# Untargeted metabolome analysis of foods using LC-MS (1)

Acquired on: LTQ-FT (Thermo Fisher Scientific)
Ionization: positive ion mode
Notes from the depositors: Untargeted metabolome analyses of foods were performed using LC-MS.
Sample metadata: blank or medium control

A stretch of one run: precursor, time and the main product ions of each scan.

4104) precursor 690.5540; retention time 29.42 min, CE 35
408.4621 : 23 | 508.1627 : 33 | 580.0560 : 100 | 593.4651 : 39

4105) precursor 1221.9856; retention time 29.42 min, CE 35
724.0648 : 40 | 761.9260 : 57 | 766.3124 : 52 | 774.1080 : 98 | 859.1558 : 52
878.1958 : 40 | 989.8896 : 49 | 990.6311 : 88 | 1090.1559 : 100 | 1187.0828 : 15

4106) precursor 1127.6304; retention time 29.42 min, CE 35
306.1382 : 29 | 850.5742 : 21 | 871.9926 : 100

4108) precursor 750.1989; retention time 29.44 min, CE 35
371.9659 : 100 | 492.8232 : 25 | 732.7956 : 25 | 734.7686 : 14

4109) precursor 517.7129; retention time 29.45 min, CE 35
463.4266 : 62 | 475.5223 : 20 | 476.4189 : 100 | 481.2310 : 14 | 482.5012 : 58
500.1037 : 45

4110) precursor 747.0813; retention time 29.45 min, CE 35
710.7859 : 100

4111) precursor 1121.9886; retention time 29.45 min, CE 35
666.2079 : 10 | 708.0046 : 32 | 778.0137 : 15 | 780.3107 : 9 | 870.7227 : 12
878.1206 : 7 | 890.0471 : 100 | 932.1517 : 8 | 990.2224 : 81 | 991.0193 : 17
1091.0420 : 5

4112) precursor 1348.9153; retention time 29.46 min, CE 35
361.7373 : 40 | 1160.0214 : 100

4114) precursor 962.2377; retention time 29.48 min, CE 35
611.6447 : 85 | 635.8690 : 100 | 772.5339 : 27

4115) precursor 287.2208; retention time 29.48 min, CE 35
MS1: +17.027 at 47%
101.0387 : 3 | 110.0809 : 3 | 110.8949 : 6 | 146.8329 : 3 | 149.0211 : 17
153.0581 : 5 | 174.9905 : 20 | 181.1392 : 3 | 198.9633 : 25 | 213.2280 : 5
217.0116 : 16 | 223.0585 : 6 | 224.9208 : 29 | 227.0919 : 17 | 231.1547 : 5
245.0012 : 5 | 246.0888 : 10 | 259.1019 : 16 | 269.1353 : 100

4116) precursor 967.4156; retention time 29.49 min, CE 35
610.1267 : 100 | 785.4055 : 48 | 826.7238 : 59 | 905.2640 : 15 | 922.9885 : 15
923.9482 : 20

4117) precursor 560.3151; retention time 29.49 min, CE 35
381.9733 : 3 | 500.9001 : 11 | 516.9432 : 7 | 518.0726 : 4 | 520.3723 : 12
533.1791 : 9 | 540.7033 : 12 | 541.8124 : 100 | 543.1442 : 3 | 548.0864 : 34
555.3453 : 7

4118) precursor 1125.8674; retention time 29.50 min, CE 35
892.7932 : 100

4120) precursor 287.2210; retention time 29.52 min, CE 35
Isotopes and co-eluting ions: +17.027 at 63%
99.0099 : 6 | 110.9708 : 4 | 124.8456 : 4 | 134.0149 : 9 | 134.9894 : 3
144.9731 : 5 | 148.1595 : 2 | 149.1326 : 5 | 152.8785 : 4 | 159.1476 : 11
161.1004 : 11 | 162.9861 : 5 | 174.8887 : 6 | 184.8971 : 4 | 187.9561 : 3
189.1405 : 24 | 190.0474 : 5 | 191.2434 : 6 | 198.9410 : 22 | 213.1250 : 14
224.9820 : 3 | 226.9266 : 5 | 241.2005 : 15 | 242.2742 : 8 | 246.0610 : 36
251.0529 : 13 | 259.2507 : 9 | 260.2370 : 11 | 265.2308 : 5 | 269.0781 : 100
270.2490 : 9

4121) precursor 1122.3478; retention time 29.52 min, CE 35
658.3159 : 17 | 758.1460 : 24 | 877.8239 : 100 | 890.1658 : 100 | 970.0485 : 19
979.8577 : 17 | 989.9539 : 73 | 991.1282 : 67 | 1050.3467 : 49

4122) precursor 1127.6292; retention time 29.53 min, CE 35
390.1890 : 42 | 797.0272 : 100

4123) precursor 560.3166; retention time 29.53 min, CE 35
542.5450 : 100

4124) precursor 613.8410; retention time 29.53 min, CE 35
484.7463 : 15 | 542.4304 : 61 | 554.7316 : 39 | 573.3907 : 71 | 577.9152 : 100

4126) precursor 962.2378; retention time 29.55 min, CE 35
877.7978 : 81 | 918.0460 : 100

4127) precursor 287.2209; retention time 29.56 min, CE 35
125.1348 : 7 | 155.0598 : 6 | 163.1184 : 9 | 164.9203 : 8 | 173.1584 : 2
175.1823 : 14 | 177.0484 : 8 | 183.1764 : 5 | 185.0454 : 4 | 186.9293 : 15
189.1309 : 13 | 201.1556 : 4 | 203.0930 : 12 | 215.2189 : 7 | 218.8412 : 8
225.0528 : 3 | 226.1633 : 8 | 228.9737 : 7 | 231.1076 : 12 | 241.1134 : 6
242.2023 : 2 | 243.1713 : 7 | 245.0950 : 4 | 245.8307 : 7 | 259.2739 : 12
269.0687 : 100

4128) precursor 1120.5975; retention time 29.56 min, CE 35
505.8457 : 51 | 846.9612 : 93 | 990.0247 : 35 | 1114.3735 : 100

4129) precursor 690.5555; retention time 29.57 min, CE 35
480.5528 : 57 | 559.9643 : 26 | 577.3384 : 14 | 581.3807 : 23 | 644.7759 : 20
672.4076 : 100

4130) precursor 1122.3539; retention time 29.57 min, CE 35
665.9418 : 6 | 765.9375 : 13 | 777.5215 : 9 | 779.4460 : 7 | 789.9788 : 16
878.3225 : 5 | 879.1893 : 19 | 890.2133 : 51 | 890.9434 : 14 | 990.0575 : 100
991.4030 : 9 | 1118.8262 : 4

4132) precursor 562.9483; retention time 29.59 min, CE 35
317.3445 : 13 | 370.4564 : 47 | 418.8813 : 30 | 455.2999 : 17 | 501.5527 : 13
513.3074 : 25 | 516.7881 : 59 | 520.9381 : 11 | 521.8345 : 29 | 527.0508 : 69
544.0204 : 100 | 544.6259 : 27 | 546.3790 : 60 | 552.9006 : 72

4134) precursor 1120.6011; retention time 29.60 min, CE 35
561.9867 : 28 | 879.0820 : 33 | 989.9883 : 100 | 1105.9928 : 26

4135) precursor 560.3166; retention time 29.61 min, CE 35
243.1254 : 4 | 460.8223 : 9 | 491.1600 : 49 | 500.9236 : 6 | 504.8596 : 25
507.6162 : 25 | 514.1914 : 2 | 518.9219 : 99 | 519.5818 : 28 | 539.5959 : 32
542.7171 : 6 | 547.9686 : 46 | 549.2098 : 65 | 551.5594 : 100 | 552.2653 : 19

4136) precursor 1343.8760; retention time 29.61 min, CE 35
1023.8373 : 97 | 1204.1698 : 100

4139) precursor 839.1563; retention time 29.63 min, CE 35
778.0907 : 56 | 790.5644 : 100 | 802.5818 : 44 | 810.2073 : 57 | 820.6242 : 86

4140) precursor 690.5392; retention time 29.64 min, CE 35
324.2760 : 100

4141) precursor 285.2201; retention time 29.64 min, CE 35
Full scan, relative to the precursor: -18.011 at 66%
83.0938 : 2 | 98.9198 : 6 | 110.9603 : 16 | 123.1494 : 24 | 135.1426 : 4
146.8616 : 14 | 154.9171 : 29 | 168.0199 : 7 | 169.0158 : 15 | 173.1437 : 22
183.1992 : 8 | 186.9416 : 29 | 189.1455 : 29 | 196.9998 : 8 | 202.9578 : 15
210.9919 : 50 | 222.9642 : 16 | 225.1097 : 43 | 227.9683 : 7 | 241.2271 : 8
243.2756 : 100 | 244.0085 : 24 | 248.8594 : 17 | 257.2408 : 10 | 267.1223 : 76
267.9911 : 4

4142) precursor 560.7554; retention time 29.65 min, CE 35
442.8408 : 25 | 455.9940 : 49 | 514.7296 : 36 | 516.8820 : 6 | 519.7037 : 6
528.0239 : 100 | 538.5678 : 46 | 542.0688 : 91

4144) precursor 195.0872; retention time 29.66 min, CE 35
133.1445 : 6 | 137.9991 : 100 | 151.1338 : 2 | 153.9198 : 9 | 163.1254 : 6
167.0554 : 7 | 177.1462 : 22

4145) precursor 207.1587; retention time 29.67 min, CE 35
89.0117 : 17 | 100.9306 : 7 | 132.9352 : 57 | 145.1217 : 28 | 151.0646 : 100
162.9689 : 20 | 165.8978 : 5 | 178.8153 : 3 | 189.0313 : 7

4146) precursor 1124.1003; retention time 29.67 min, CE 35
773.0723 : 27 | 827.0240 : 56 | 878.9724 : 100 | 1023.4336 : 40 | 1115.0398 : 25

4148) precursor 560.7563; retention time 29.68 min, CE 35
333.8073 : 16 | 455.9901 : 20 | 469.9442 : 22 | 499.4833 : 25 | 519.7786 : 33
542.1453 : 100

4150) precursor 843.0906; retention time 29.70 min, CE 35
801.5577 : 35 | 824.4675 : 65 | 825.5729 : 100

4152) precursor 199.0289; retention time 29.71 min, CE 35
79.0181 : 24 | 80.9993 : 29 | 83.0094 : 76 | 93.9812 : 11 | 95.0646 : 11
96.9315 : 25 | 98.0786 : 18 | 107.9314 : 27 | 139.0030 : 10 | 142.0436 : 34
155.8191 : 12 | 158.0722 : 100 | 163.1416 : 26 | 180.9998 : 94

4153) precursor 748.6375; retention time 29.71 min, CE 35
656.4195 : 12 | 667.8384 : 100 | 712.7735 : 44 | 716.5970 : 38 | 730.0057 : 83

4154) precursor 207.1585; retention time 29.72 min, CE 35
88.9122 : 5 | 132.9747 : 33 | 144.9136 : 15 | 151.0159 : 100 | 161.0054 : 3
165.9379 : 10 | 189.1343 : 6 | 190.9916 : 2 | 193.0641 : 2

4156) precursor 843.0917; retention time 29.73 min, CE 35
500.0483 : 59 | 551.9733 : 45 | 650.0297 : 44 | 691.9356 : 100 | 778.0989 : 100
824.7391 : 81 | 833.6447 : 22
